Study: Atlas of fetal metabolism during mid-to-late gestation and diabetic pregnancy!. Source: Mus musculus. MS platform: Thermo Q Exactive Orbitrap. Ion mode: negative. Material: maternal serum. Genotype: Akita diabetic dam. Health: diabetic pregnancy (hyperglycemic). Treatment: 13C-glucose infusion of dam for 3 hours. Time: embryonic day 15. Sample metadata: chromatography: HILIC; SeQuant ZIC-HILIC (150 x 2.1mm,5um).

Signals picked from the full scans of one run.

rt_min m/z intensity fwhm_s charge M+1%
6.81 98.9391 8.0e4 25 - -
6.81 159.0759 7.5e4 22 - -
6.81 209.0286 7.1e4 64 - -
6.81 157.0576 7.0e4 25 - -
6.81 329.1089 6.8e4 19 - -
6.81 196.8323 6.5e4 22 - -
6.81 310.9265 5.8e4 22 - -
6.81 96.9618 5.8e4 25 - -
6.81 202.0710 5.5e4 16 - -
6.81 289.0487 5.3e4 13 - -
6.81 208.8442 4.4e4 12 - -
6.81 363.9699 4.3e4 22 - -
6.81 332.0158 4.3e4 12 - -
6.81 100.9694 4.2e4 19 - -
6.81 72.0075 3.9e4 22 - -
6.81 347.9637 3.2e4 19 - -
6.87 96.9780 1.6e5 31 - -
6.87 304.0154 1.6e5 28 - -
6.87 299.0232 1.4e5 16 - -
6.87 140.8708 1.1e5 25 - -
6.87 276.9736 1.0e5 13 - -
6.87 315.0919 8.9e4 19 - -
6.87 189.0752 8.4e4 22 - -
6.87 110.9741 5.1e4 22 - -
6.87 449.0272 4.4e4 16 - -
6.87 185.0554 4.3e4 22 - -
6.87 181.0273 3.3e4 22 - -
6.92 71.0122 5.1e5 10 - -
6.92 214.9856 2.4e5 28 - -
6.92 265.9961 2.2e5 19 - -
6.92 263.9977 2.0e5 22 - -
6.92 161.0075 1.8e5 31 - -
6.92 235.9849 1.6e5 13 - -
6.92 233.9873 1.5e5 16 - -
6.92 110.8973 1.2e5 28 - -
6.92 274.9762 1.2e5 13 - -
6.92 176.0550 1.1e5 31 - -
6.92 98.9765 8.0e4 22 - -
6.92 260.8681 6.8e4 16 - -
6.92 260.9338 6.3e4 19 - -
6.92 134.8930 6.0e4 25 - -
6.92 154.9267 5.7e4 25 - -
6.92 167.8351 4.6e4 25 - -
6.98 215.0517 3.8e5 19 - -
6.98 215.0088 3.7e5 22 - -
6.98 221.0848 2.8e5 37 - -
6.98 403.0523 2.3e5 16 - -
6.98 115.0293 1.8e5 12 - -
6.98 133.0505 1.7e5 37 - -
6.98 215.0053 1.6e5 37 - -
6.98 196.0632 1.5e5 31 - -
6.98 96.9205 1.3e5 34 - -
6.98 108.9003 1.3e5 31 - -
6.98 159.0646 9.7e4 28 - -
6.98 214.0162 9.5e4 12 - -
6.98 221.0725 8.9e4 9 - -
6.98 325.0252 8.5e4 19 - -
6.98 221.0296 8.2e4 25 - -
6.98 182.9712 8.2e4 60 - -
6.98 399.0932 8.0e4 19 - -
6.98 369.1188 5.8e4 13 - -
6.98 179.0180 4.9e4 22 - -
6.98 257.0344 4.8e4 28 - -
6.98 142.0493 4.7e4 25 - -
6.98 272.9529 4.6e4 19 - -
7.02 215.0175 3.9e5 40 - -
7.02 221.0171 3.4e5 40 - -
7.02 292.0710 2.7e5 15 - -
7.02 215.0484 2.6e5 37 - -
7.02 221.0603 2.6e5 34 - -
7.02 195.0206 2.5e5 28 - -
7.02 212.0191 1.9e5 22 - -
7.02 96.9930 1.8e5 34 - -
7.02 275.0530 1.7e5 37 - -
7.02 288.1190 1.5e5 28 - -
7.02 409.1001 1.3e5 24 - -
7.02 425.0618 1.3e5 16 - -
7.02 242.0787 9.5e4 12 - -
7.02 218.0073 8.5e4 25 - -
7.02 373.0749 8.4e4 28 - -
7.02 154.0398 8.3e4 15 - -
7.02 229.0819 7.6e4 16 - -
7.02 352.0917 7.5e4 19 - -
7.02 312.1049 7.1e4 12 - -
7.02 233.0294 6.6e4 16 - -
7.02 402.0834 6.6e4 15 - -
7.07 217.0644 4.6e5 30 - -
7.07 389.1185 4.4e5 28 1 19
7.07 382.1021 4.1e5 25 - -
7.07 375.1128 3.2e5 25 1 42
7.07 195.1222 2.4e5 24 - -
7.07 386.1081 2.1e5 25 1 26
7.07 403.0799 2.1e5 28 - -
7.07 190.0375 1.8e5 22 - -
7.07 381.1326 1.1e5 24 - -
7.07 155.0576 1.0e5 30 - -
7.07 217.0099 9.9e4 40 - -
7.07 395.0942 9.8e4 30 - -
7.07 318.0404 9.6e4 22 - -
7.07 280.0628 9.5e4 19 - -
7.07 388.1228 8.4e4 19 - -
7.07 277.0498 6.6e4 25 - -
7.13 217.1153 4.8e5 34 - -
7.13 220.9653 3.4e5 37 - -
7.13 221.0882 3.3e5 30 - -
7.13 215.0115 2.9e5 34 - -
7.13 293.0092 2.7e5 30 - -
7.13 103.0293 2.0e5 15 - -
7.13 216.1209 1.9e5 34 - -
7.13 221.0399 1.7e5 40 - -
7.13 353.0879 1.6e5 25 - -
7.13 121.0397 1.4e5 15 - -
7.13 233.0424 1.3e5 34 - -
7.13 218.1274 1.0e5 34 - -
7.13 195.0160 9.0e4 24 - -
7.13 182.8986 9.0e4 18 - -
7.13 154.0818 8.0e4 22 - -
7.13 154.0107 7.0e4 24 - -
7.17 217.0609 3.8e5 25 - -
7.17 282.0642 3.4e5 30 1 26
7.17 217.0177 3.4e5 34 - -
7.17 215.0739 3.3e5 27 - -
7.17 282.0504 3.1e5 19 - -
7.17 221.0132 2.8e5 24 - -
7.17 183.9616 2.2e5 19 - -
7.17 145.0399 2.1e5 15 - -
7.17 166.0372 2.0e5 15 - -
7.17 216.0670 1.7e5 25 - -
7.17 297.1069 1.7e5 12 - -
7.17 89.0129 1.3e5 21 - -
7.17 222.9612 1.1e5 34 - -
7.17 295.0057 9.6e4 31 - -
7.17 288.0840 7.6e4 21 - -
7.17 154.1108 7.5e4 21 - -
7.17 343.0900 6.0e4 22 - -
7.17 116.9710 5.7e4 15 - -
7.23 221.1376 3.7e5 30 - -
7.23 163.0507 3.6e5 15 - -
7.23 216.9968 2.8e5 33 - -
7.23 124.0004 2.7e5 9 - -
7.23 279.0756 1.7e5 21 - -
7.23 386.1446 1.7e5 27 - -
7.23 220.9612 1.7e5 18 - -
7.23 318.0943 1.6e5 30 - -
7.23 216.9836 1.5e5 25 - -
7.23 255.0754 1.3e5 18 - -
7.23 221.0958 9.9e4 25 - -
7.23 171.0047 8.1e4 24 - -
7.23 188.0191 8.1e4 15 - -
7.23 491.1214 7.7e4 24 - -
7.23 217.9563 7.0e4 34 - -
7.23 281.0258 6.3e4 21 - -
7.23 401.1145 5.5e4 15 - -
7.28 147.0665 4.8e5 15 - -
7.28 123.9704 4.5e5 21 - -
7.28 214.9898 4.2e5 24 - -
7.28 130.0494 3.7e5 33 - -
7.28 215.0549 2.8e5 42 - -
7.28 492.1173 2.6e5 33 1 47
7.28 122.0433 2.6e5 22 - -
7.28 505.1038 2.2e5 18 - -
7.28 511.1584 2.2e5 21 - -
7.28 179.1196 1.9e5 36 - -
7.28 225.0534 1.8e5 37 - -
7.28 72.9915 1.6e5 58 - -
7.28 216.9871 1.4e5 24 - -
7.28 340.1440 1.4e5 30 - -
7.28 179.0462 1.4e5 22 - -
7.28 498.1376 1.3e5 33 - -
7.28 286.9767 1.2e5 24 - -
7.28 183.0280 1.2e5 57 - -
7.28 407.0780 1.0e5 12 - -
7.28 221.0070 1.0e5 12 - -
7.28 101.0124 9.6e4 24 - -
7.28 527.0851 9.5e4 15 - -
7.28 71.0058 8.3e4 24 - -
7.28 299.0292 6.5e4 15 - -
7.28 314.1374 6.5e4 15 - -
7.28 381.1093 6.4e4 12 - -
7.28 224.0550 6.0e4 15 - -
7.33 116.0327 4.0e5 36 - -
7.33 104.0329 3.3e5 30 - -
7.33 179.1172 2.7e5 36 - -
7.33 179.0273 2.3e5 21 - -
7.33 179.0623 1.9e5 27 - -
7.33 89.0412 1.8e5 39 - -
7.33 432.1275 1.8e5 24 1 36
7.33 86.0313 1.7e5 30 - -
7.33 113.0545 1.4e5 27 - -
7.33 390.1421 1.3e5 36 - -
7.33 89.0256 1.3e5 27 - -
7.33 223.0852 1.3e5 34 - -
7.33 113.0361 1.2e5 24 - -
7.33 101.0496 1.2e5 27 - -
7.33 101.0337 1.1e5 33 - -
7.33 187.0788 1.1e5 24 - -
7.33 261.1079 1.0e5 18 - -
7.33 153.0153 1.0e5 27 - -
7.33 119.0677 9.9e4 27 - -
7.33 218.0764 9.2e4 40 - -
7.33 201.0372 8.8e4 27 - -
7.33 92.0562 7.7e4 27 - -
7.33 185.1025 6.7e4 21 - -
7.33 152.0540 5.9e4 15 - -
7.38 164.0540 3.4e5 33 - -
7.38 216.9910 3.1e5 30 - -
7.38 90.0172 2.5e5 30 - -
7.38 179.0801 2.5e5 21 - -
7.38 368.1475 2.4e5 30 - -
7.38 89.0318 2.3e5 33 - -
7.38 91.0489 2.0e5 24 - -
7.38 228.0804 1.7e5 33 - -
7.38 203.0192 1.5e5 15 - -
7.38 99.0071 1.5e5 33 - -
7.38 269.0866 1.3e5 21 - -
7.38 268.1027 9.8e4 18 - -
7.38 87.0257 7.0e4 18 - -
7.38 107.0334 6.9e4 21 - -
7.43 222.0608 5.0e5 30 1 20
7.43 136.0501 5.0e5 36 - -
7.43 334.1243 4.7e5 33 1 19
7.43 125.0228 4.0e5 33 - -
7.43 83.0123 3.1e5 36 - -
7.43 122.0434 3.0e5 18 - -
7.43 145.0535 2.9e5 18 - -
7.43 124.0096 2.8e5 33 - -
7.43 73.0279 2.4e5 33 - -
7.43 117.0361 2.1e5 36 - -
7.43 103.9973 1.7e5 70 - -
7.43 141.0153 1.7e5 36 - -
7.43 113.0103 1.5e5 24 - -
7.43 225.0604 1.4e5 36 - -
7.43 166.0607 1.3e5 39 - -
7.43 112.9908 1.3e5 30 - -
7.43 101.0113 1.1e5 33 - -
7.43 119.0192 9.7e4 33 - -
7.43 99.0435 9.6e4 33 - -
7.43 97.0279 9.5e4 24 - -
7.43 526.1165 9.3e4 21 - -
7.43 134.0434 8.4e4 30 - -
7.43 381.0993 8.4e4 24 - -
7.43 70.9964 7.4e4 27 - -
7.43 118.9989 6.7e4 30 - -
7.43 92.0235 6.5e4 15 - -
7.43 304.1324 6.3e4 33 - -
7.43 161.0663 5.9e4 24 - -
7.43 161.0220 5.1e4 21 - -
7.43 81.0330 4.7e4 15 - -
7.48 371.1581 4.9e5 30 - -
7.48 298.1127 4.5e5 30 - -
7.48 145.0806 3.8e5 15 - -
7.48 145.0145 3.6e5 21 - -
7.48 335.0939 3.3e5 30 - -
7.48 313.1340 2.8e5 30 - -
7.48 277.0577 2.5e5 18 - -
7.48 124.0118 2.4e5 27 - -
7.48 179.0298 2.4e5 15 - -
7.48 100.0290 2.1e5 36 - -
7.48 124.0132 1.9e5 21 - -
7.48 382.0467 1.9e5 30 - -
7.48 89.0324 1.9e5 39 - -
7.48 356.1480 1.8e5 18 - -
7.48 112.0500 1.6e5 36 - -
7.48 115.0384 1.4e5 45 - -
7.48 191.0547 1.3e5 21 - -
7.48 95.9786 1.3e5 395 - -
7.48 89.0259 1.3e5 18 - -
7.48 145.0653 1.3e5 21 - -
7.48 272.9986 9.9e4 24 - -
7.48 370.1544 9.4e4 21 - -
7.48 100.9958 8.8e4 33 - -
7.48 239.0636 6.5e4 18 - -
7.48 305.1170 6.1e4 18 - -
7.53 379.1439 3.5e5 36 - -
7.53 125.0028 3.3e5 24 - -
7.53 146.0575 3.3e5 21 - -
7.53 309.0862 2.8e5 18 - -
7.53 299.0970 2.8e5 27 1 24
7.53 113.0340 2.6e5 21 - -
7.53 242.0505 2.5e5 12 - -
7.53 559.2066 2.2e5 18 - -
7.53 173.0440 1.9e5 18 - -
7.53 188.1024 1.8e5 18 - -
7.53 376.1337 1.7e5 36 - -
7.53 288.0746 1.7e5 15 - -
7.53 312.0854 1.3e5 18 - -
7.53 308.0315 1.0e5 12 - -
7.53 227.0634 8.4e4 15 - -
7.53 87.0346 8.0e4 18 - -
7.58 145.1056 5.0e5 18 - -
7.58 145.0128 4.9e5 30 - -
7.58 193.0340 4.1e5 30 - -
7.58 549.1725 3.5e5 18 - -
7.58 124.0243 3.2e5 15 - -
7.58 317.1283 3.0e5 15 - -
7.58 550.1759 2.8e5 18 1 45
7.58 123.9857 2.7e5 9 - -
7.58 546.1696 2.6e5 18 - -
7.58 270.0755 2.4e5 24 - -
7.58 124.0151 2.4e5 15 - -
7.58 123.9965 2.3e5 18 - -
7.58 167.0421 2.0e5 24 - -
7.58 552.1883 2.0e5 18 - -
7.58 417.1859 1.7e5 21 - -
7.58 187.0596 1.2e5 15 - -
7.58 145.0679 1.2e5 18 - -
7.58 253.0552 1.2e5 15 - -
7.58 145.0725 1.1e5 18 - -
7.58 325.1847 1.1e5 18 - -
7.58 173.0075 1.0e5 33 - -
7.58 349.1602 9.4e4 12 - -
7.58 108.0109 8.6e4 15 - -
7.58 347.1053 8.4e4 15 - -
7.58 325.0571 8.3e4 15 - -
7.58 304.0102 7.0e4 18 - -
7.58 283.0519 6.7e4 39 - -
7.58 327.0669 6.5e4 18 - -
7.63 401.1490 4.5e5 12 - -
7.63 217.0814 4.4e5 15 - -
7.63 312.0926 4.3e5 12 - -
7.63 266.0871 3.5e5 18 - -
7.63 145.0491 3.0e5 15 - -
7.63 275.0454 2.5e5 24 - -
7.63 170.9954 2.5e5 73 - -
7.63 267.0709 2.1e5 15 - -
7.63 309.0193 1.8e5 15 - -
7.63 171.0760 1.8e5 12 - -
7.63 293.0981 1.7e5 12 - -
7.63 114.0181 1.4e5 21 - -
7.63 371.0815 1.3e5 18 - -
7.63 444.1702 1.2e5 24 - -
7.63 257.0345 9.4e4 27 - -
7.63 341.1077 8.8e4 27 - -
7.63 218.0663 8.4e4 52 - -
7.63 264.1078 7.2e4 18 - -
7.68 166.0163 4.8e5 12 - -
7.68 289.0690 4.7e5 12 - -
7.68 254.0419 2.7e5 9 - -
7.68 343.0440 2.2e5 15 - -
7.68 191.0651 2.1e5 15 - -
7.68 171.0177 2.1e5 18 - -
7.68 324.0916 1.7e5 12 - -
7.68 203.1023 1.7e5 18 - -
7.68 199.0361 1.7e5 12 - -
7.68 170.0443 1.3e5 15 - -
7.68 144.0649 1.1e5 21 - -
7.68 239.0761 8.0e4 27 - -
7.73 291.1042 5.0e5 30 - -
7.73 454.0428 4.2e5 15 - -
7.73 291.1152 4.0e5 24 - -
7.73 130.9993 3.0e5 24 - -
7.73 291.0553 2.7e5 30 - -
7.73 273.0717 2.3e5 30 - -
7.73 273.0062 2.0e5 27 - -
7.73 144.0048 1.8e5 30 - -
7.73 107.0284 1.5e5 15 - -
7.73 155.0445 1.1e5 18 - -
7.78 72.7706 4.1e5 28 - -
7.78 545.1020 3.7e5 18 - -
7.78 839.1276 2.9e5 12 - -
7.78 328.9844 2.8e5 21 - -
7.78 163.9943 2.5e5 21 - -
7.78 513.0841 2.0e5 12 - -
7.78 461.0817 1.2e5 12 - -
7.78 344.0036 9.1e4 18 - -
7.78 244.9633 7.9e4 347 - -
7.78 73.0214 5.2e4 24 - -
7.83 462.0658 3.9e5 18 - -
7.83 164.0238 3.1e5 21 - -
7.83 329.0782 2.2e5 21 - -
7.83 291.1089 2.2e5 28 - -
7.83 163.9964 2.2e5 12 - -
7.83 311.0178 1.9e5 24 - -
7.83 164.0271 1.8e5 21 - -
7.83 823.1507 1.8e5 15 - -
7.83 896.8997 1.6e5 24 2 69
7.83 576.0896 1.4e5 15 - -
7.83 71.4546 1.3e5 18 - -
7.83 330.1012 1.1e5 18 - -
7.83 125.9849 1.1e5 18 - -
7.83 143.0807 1.1e5 24 - -
7.83 175.0233 1.0e5 24 - -
7.83 272.0317 1.0e5 24 - -
7.83 269.0620 9.4e4 18 - -
7.83 285.0398 8.0e4 15 - -
7.83 80.1186 6.9e4 21 - -
7.88 434.0709 4.2e5 21 - -
7.88 291.2096 4.0e5 34 - -
7.88 73.2306 3.7e5 15 - -
7.88 816.0952 3.6e5 18 2 62
7.88 169.9750 3.3e5 21 - -
7.88 663.0583 3.2e5 18 1 23
7.88 123.0415 2.7e5 24 - -
7.88 80.1197 2.7e5 18 - -
7.88 725.0584 2.7e5 15 - -
7.88 329.5313 2.6e5 21 - -
7.88 284.0315 2.1e5 21 - -
7.88 145.5382 1.5e5 24 - -
7.88 244.0002 1.3e5 21 - -
7.88 183.9906 1.3e5 21 - -
